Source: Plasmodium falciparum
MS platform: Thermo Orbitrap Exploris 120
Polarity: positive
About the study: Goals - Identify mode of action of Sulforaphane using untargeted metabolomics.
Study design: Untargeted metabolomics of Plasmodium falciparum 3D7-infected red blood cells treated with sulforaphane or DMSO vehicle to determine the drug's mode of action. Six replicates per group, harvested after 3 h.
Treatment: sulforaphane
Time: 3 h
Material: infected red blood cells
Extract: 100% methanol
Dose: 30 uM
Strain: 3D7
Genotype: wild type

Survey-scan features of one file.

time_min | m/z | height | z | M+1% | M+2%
9.19 | 589.167 | 2.7e5 | - | - | -
9.22 | 198.124 | 1.9e6 | 1 | 13 | -
9.22 | 213.095 | 4.7e5 | - | - | -
9.22 | 526.874 | 2.6e5 | - | - | -
9.22 | 245.149 | 2.6e5 | - | - | -
9.24 | 383.218 | 5.8e5 | - | - | -
9.24 | 270.145 | 4.3e5 | - | - | -
9.24 | 380.149 | 4.2e5 | - | - | -
9.24 | 112.050 | 4.0e5 | - | - | -
9.24 | 349.274 | 4.0e5 | - | - | -
9.24 | 310.176 | 3.1e5 | - | - | -
9.24 | 257.149 | 3.0e5 | - | - | -
9.24 | 453.317 | 2.6e5 | - | - | -
9.25 | 244.093 | 7.6e5 | - | - | -
9.25 | 718.190 | 4.6e5 | - | - | -
9.25 | 366.133 | 3.9e5 | - | - | -
9.25 | 260.197 | 3.1e5 | - | - | -
9.25 | 189.123 | 2.4e5 | - | - | -
9.27 | 100.112 | 7.4e5 | - | - | -
9.27 | 171.149 | 6.8e5 | - | - | -
9.27 | 340.272 | 3.5e5 | 2 | 56 | -
9.27 | 226.180 | 3.4e5 | - | - | -
9.27 | 114.091 | 2.9e5 | - | - | -
9.27 | 463.352 | 2.3e5 | - | - | -
9.29 | 227.114 | 1.7e6 | - | - | -
9.29 | 340.273 | 5.2e5 | 2 | 38 | -
9.29 | 160.097 | 3.5e5 | - | - | -
9.30 | 213.123 | 9.2e5 | - | - | -
9.32 | 349.767 | 6.6e5 | - | - | -
9.32 | 177.087 | 5.0e5 | - | - | -
9.32 | 213.095 | 5.0e5 | - | - | -
9.32 | 497.337 | 4.2e5 | - | - | -
9.32 | 227.168 | 4.1e5 | - | - | -
9.32 | 455.181 | 3.6e5 | - | - | -
9.32 | 340.747 | 3.0e5 | - | - | -
9.32 | 246.091 | 2.4e5 | - | - | -
9.35 | 453.371 | 3.6e5 | - | - | -
9.36 | 453.323 | 8.4e5 | - | - | -
9.36 | 672.845 | 2.5e5 | - | - | -
9.36 | 300.159 | 2.2e5 | - | - | -
9.38 | 95.060 | 9.9e5 | - | - | -
9.38 | 469.143 | 6.5e5 | - | - | -
9.38 | 340.272 | 6.4e5 | 2 | 39 | -
9.38 | 647.173 | 3.7e5 | - | - | -
9.38 | 192.123 | 3.0e5 | - | - | -
9.38 | 556.237 | 2.9e5 | - | - | -
9.39 | 222.112 | 7.8e5 | - | - | -
9.39 | 204.087 | 7.5e5 | - | - | -
9.39 | 212.088 | 7.3e5 | - | - | -
9.39 | 340.246 | 7.2e5 | - | - | -
9.39 | 186.076 | 2.8e5 | - | - | -
9.41 | 227.169 | 3.9e5 | - | - | -
9.41 | 235.689 | 3.4e5 | - | - | -
9.41 | 235.080 | 2.4e5 | - | - | -
9.42 | 384.180 | 5.2e5 | - | - | -
9.42 | 613.182 | 2.5e5 | - | - | -
9.44 | 424.187 | 6.8e5 | - | - | -
9.44 | 502.312 | 5.2e5 | - | - | -
9.44 | 672.344 | 3.8e5 | - | - | -
9.44 | 279.127 | 3.5e5 | - | - | -
9.44 | 130.089 | 2.5e5 | - | - | -
9.45 | 745.256 | 1.6e6 | 1 | 47 | 13
9.45 | 582.423 | 4.2e5 | - | - | -
9.45 | 218.113 | 3.5e5 | - | - | -
9.45 | 464.218 | 3.1e5 | - | - | -
9.45 | 402.144 | 2.9e5 | - | - | -
9.45 | 314.220 | 2.2e5 | - | - | -
9.47 | 227.677 | 1.1e6 | - | - | -
9.47 | 260.113 | 8.0e5 | - | - | -
9.47 | 472.251 | 7.9e5 | - | - | -
9.47 | 198.089 | 7.0e5 | - | - | -
9.47 | 356.255 | 6.1e5 | - | - | -
9.47 | 340.272 | 5.7e5 | - | - | -
9.48 | 176.128 | 1.5e6 | - | - | -
9.48 | 74.096 | 1.2e6 | - | - | -
9.48 | 247.129 | 1.2e6 | 1 | 13 | -
9.48 | 149.128 | 6.6e5 | - | - | -
9.48 | 146.081 | 3.5e5 | - | - | -
9.50 | 253.130 | 9.2e5 | - | - | -
9.50 | 571.309 | 5.5e5 | 1 | 36 | -
9.50 | 100.076 | 3.7e5 | - | - | -
9.53 | 684.682 | 4.0e5 | - | - | -
9.53 | 229.182 | 3.1e5 | - | - | -
9.53 | 760.537 | 2.8e5 | - | - | -
9.53 | 369.239 | 2.6e5 | - | - | -
9.53 | 760.423 | 2.5e5 | - | - | -
9.54 | 506.225 | 1.2e6 | 1 | 28 | -
9.54 | 614.181 | 4.8e5 | - | - | -
9.54 | 231.170 | 3.8e5 | - | - | -
9.54 | 307.212 | 3.1e5 | - | - | -
9.54 | 244.079 | 3.0e5 | - | - | -
9.54 | 760.645 | 3.0e5 | - | - | -
9.56 | 717.313 | 6.1e5 | - | - | -
9.56 | 212.106 | 2.2e5 | - | - | -
9.57 | 212.089 | 8.6e5 | - | - | -
9.57 | 445.165 | 5.8e5 | - | - | -
9.57 | 223.075 | 4.5e5 | - | - | -
9.57 | 633.262 | 4.0e5 | 1 | 41 | -
9.57 | 860.858 | 2.9e5 | 2 | 80 | -
9.57 | 500.297 | 2.8e5 | - | - | -
9.59 | 245.186 | 8.0e5 | - | - | -
9.59 | 212.104 | 3.3e5 | - | - | -
9.59 | 162.076 | 2.8e5 | - | - | -
9.61 | 526.373 | 3.8e5 | - | - | -
9.61 | 827.265 | 3.6e5 | - | - | -
9.61 | 198.149 | 3.0e5 | - | - | -
9.62 | 189.123 | 4.4e5 | - | - | -
9.62 | 760.200 | 2.4e5 | - | - | -
9.64 | 733.256 | 1.9e6 | 1 | 51 | 16
9.64 | 428.178 | 8.5e5 | - | - | -
9.64 | 274.092 | 6.9e5 | - | - | -
9.64 | 332.076 | 4.6e5 | - | - | -
9.64 | 684.482 | 4.3e5 | - | - | -
9.64 | 147.113 | 4.2e5 | - | - | -
9.64 | 512.239 | 2.7e5 | - | - | -
9.64 | 300.203 | 2.6e5 | - | - | -
9.64 | 243.109 | 2.4e5 | - | - | -
9.64 | 228.123 | 2.4e5 | - | - | -
9.64 | 278.211 | 2.4e5 | - | - | -
9.64 | 453.376 | 2.4e5 | - | - | -
9.64 | 333.169 | 2.4e5 | - | - | -
9.64 | 454.367 | 2.3e5 | - | - | -
9.64 | 638.572 | 2.3e5 | - | - | -
9.65 | 301.151 | 7.5e5 | - | - | -
9.65 | 340.279 | 2.5e5 | - | - | -
9.67 | 252.144 | 2.9e5 | - | - | -
9.68 | 340.272 | 6.6e5 | 2 | 37 | -
9.70 | 344.091 | 2.1e6 | - | - | -
9.70 | 194.118 | 9.5e5 | - | - | -
9.70 | 244.129 | 9.5e5 | - | - | -
9.70 | 276.728 | 4.5e5 | - | - | -
9.70 | 245.113 | 2.7e5 | - | - | -
9.71 | 278.117 | 7.3e5 | - | - | -
9.71 | 842.345 | 3.1e5 | - | - | -
9.71 | 454.368 | 2.2e5 | - | - | -
9.73 | 340.246 | 6.4e5 | - | - | -
9.73 | 542.141 | 6.3e5 | - | - | -
9.73 | 174.039 | 3.5e5 | - | - | -
9.73 | 648.122 | 2.7e5 | - | - | -
9.74 | 267.120 | 6.0e5 | - | - | -
9.74 | 370.172 | 5.1e5 | 1 | 35 | -
9.74 | 340.241 | 3.3e5 | - | - | -
9.76 | 116.067 | 8.6e5 | - | - | -
9.76 | 118.075 | 5.1e5 | - | - | -
9.76 | 71.069 | 4.8e5 | - | - | -
9.76 | 345.094 | 3.2e5 | - | - | -
9.76 | 331.254 | 3.1e5 | - | - | -
9.76 | 513.126 | 3.1e5 | - | - | -
9.77 | 501.114 | 1.8e6 | - | - | -
9.77 | 342.239 | 6.3e5 | 1 | 19 | -
9.77 | 481.246 | 4.5e5 | 2 | 53 | -
9.77 | 488.297 | 3.3e5 | - | - | -
9.77 | 202.217 | 3.1e5 | - | - | -
9.79 | 370.164 | 4.0e5 | - | - | -
9.79 | 498.281 | 2.7e5 | - | - | -
9.79 | 503.110 | 2.4e5 | - | - | -
9.80 | 160.097 | 3.5e5 | - | - | -
9.82 | 223.634 | 1.0e6 | - | - | -
9.82 | 502.118 | 3.7e5 | - | - | -
9.82 | 343.307 | 2.7e5 | - | - | -
9.83 | 116.073 | 9.3e5 | - | - | -
9.83 | 247.058 | 3.6e5 | - | - | -
9.85 | 340.273 | 6.5e5 | 2 | 45 | -
9.85 | 284.099 | 3.2e5 | - | - | -
9.87 | 173.092 | 9.2e5 | - | - | -
9.87 | 453.360 | 9.0e5 | - | - | -
9.87 | 256.082 | 7.3e5 | - | - | -
9.87 | 199.181 | 4.1e5 | - | - | -
9.87 | 413.790 | 4.0e5 | - | - | -
9.87 | 213.178 | 3.5e5 | - | - | -
9.87 | 277.083 | 2.9e5 | - | - | -
9.88 | 446.261 | 7.7e5 | 1 | 26 | -
9.88 | 466.189 | 6.8e5 | - | - | -
9.88 | 209.165 | 6.2e5 | - | - | -
9.88 | 225.132 | 5.0e5 | - | - | -
9.88 | 453.317 | 3.7e5 | - | - | -
9.88 | 679.463 | 3.2e5 | - | - | -
9.88 | 453.376 | 2.5e5 | - | - | -
9.88 | 245.150 | 2.3e5 | - | - | -
9.90 | 724.570 | 2.4e6 | - | - | -
9.90 | 158.092 | 2.9e5 | - | - | -
9.90 | 570.458 | 2.2e5 | - | - | -
9.91 | 88.076 | 1.1e6 | - | - | -
9.91 | 170.092 | 5.3e5 | - | - | -
9.91 | 285.743 | 2.8e5 | - | - | -
9.91 | 855.352 | 2.3e5 | - | - | -
9.93 | 352.147 | 3.3e5 | - | - | -
9.94 | 418.291 | 1.1e6 | - | - | -
9.96 | 341.764 | 1.5e6 | - | - | -
9.96 | 275.160 | 4.1e5 | - | - | -
9.97 | 74.096 | 1.3e6 | - | - | -
9.97 | 200.176 | 1.3e6 | 1 | 15 | -
9.97 | 161.137 | 5.5e5 | - | - | -
9.97 | 717.467 | 3.6e5 | - | - | -
9.97 | 679.481 | 2.4e5 | - | - | -
9.99 | 349.118 | 4.8e5 | - | - | -
9.99 | 407.111 | 2.5e5 | - | - | -
9.99 | 453.310 | 2.3e5 | - | - | -
9.99 | 364.719 | 2.2e5 | - | - | -
10.02 | 366.133 | 1.0e6 | - | - | -
